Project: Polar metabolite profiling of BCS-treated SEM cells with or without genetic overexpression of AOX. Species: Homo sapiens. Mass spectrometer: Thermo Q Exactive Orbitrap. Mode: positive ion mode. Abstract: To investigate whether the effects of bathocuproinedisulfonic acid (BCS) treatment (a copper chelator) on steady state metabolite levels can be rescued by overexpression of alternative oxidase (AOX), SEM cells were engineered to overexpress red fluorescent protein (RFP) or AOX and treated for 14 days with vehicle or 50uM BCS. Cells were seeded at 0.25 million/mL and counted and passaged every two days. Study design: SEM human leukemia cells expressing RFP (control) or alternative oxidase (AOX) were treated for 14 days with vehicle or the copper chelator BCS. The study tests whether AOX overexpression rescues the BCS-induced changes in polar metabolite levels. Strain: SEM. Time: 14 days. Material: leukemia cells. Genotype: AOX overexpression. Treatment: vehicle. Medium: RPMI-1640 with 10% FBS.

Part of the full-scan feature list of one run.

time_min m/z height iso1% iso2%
1.86 449.146 4.1e5 - -
1.86 338.340 4.1e5 - -
1.86 826.623 3.6e5 - -
1.86 82.951 3.6e5 - -
1.86 728.551 3.2e5 - -
1.86 81.617 2.7e5 - -
1.86 92.956 2.5e5 - -
1.86 477.377 1.9e5 - -
1.86 85.841 1.9e5 - -
1.86 728.516 1.8e5 - -
1.86 83.062 1.8e5 - -
1.86 86.065 1.7e5 - -
1.88 690.533 6.0e5 41 -
1.88 303.230 5.2e5 - -
1.88 678.498 4.6e5 - -
1.88 378.966 4.0e5 - -
1.88 505.410 3.8e5 - -
1.88 449.346 3.7e5 - -
1.88 354.334 3.5e5 - -
1.88 184.069 3.1e5 - -
1.88 81.392 3.0e5 - -
1.88 78.503 3.0e5 - -
1.88 463.362 2.9e5 - -
1.88 778.529 2.8e5 - -
1.88 692.516 2.5e5 - -
1.88 82.727 1.6e5 - -
1.91 397.176 4.9e5 - -
1.91 306.124 4.6e5 - -
1.91 308.278 3.7e5 - -
1.91 281.173 3.0e5 - -
1.91 84.731 3.0e5 - -
1.91 250.999 2.9e5 - -
1.91 549.977 2.6e5 - -
1.91 82.955 2.1e5 - -
1.91 263.163 1.8e5 - -
1.93 771.598 4.9e5 - -
1.93 331.001 4.5e5 - -
1.93 368.262 4.1e5 - -
1.93 776.601 3.9e5 - -
1.93 811.660 3.8e5 - -
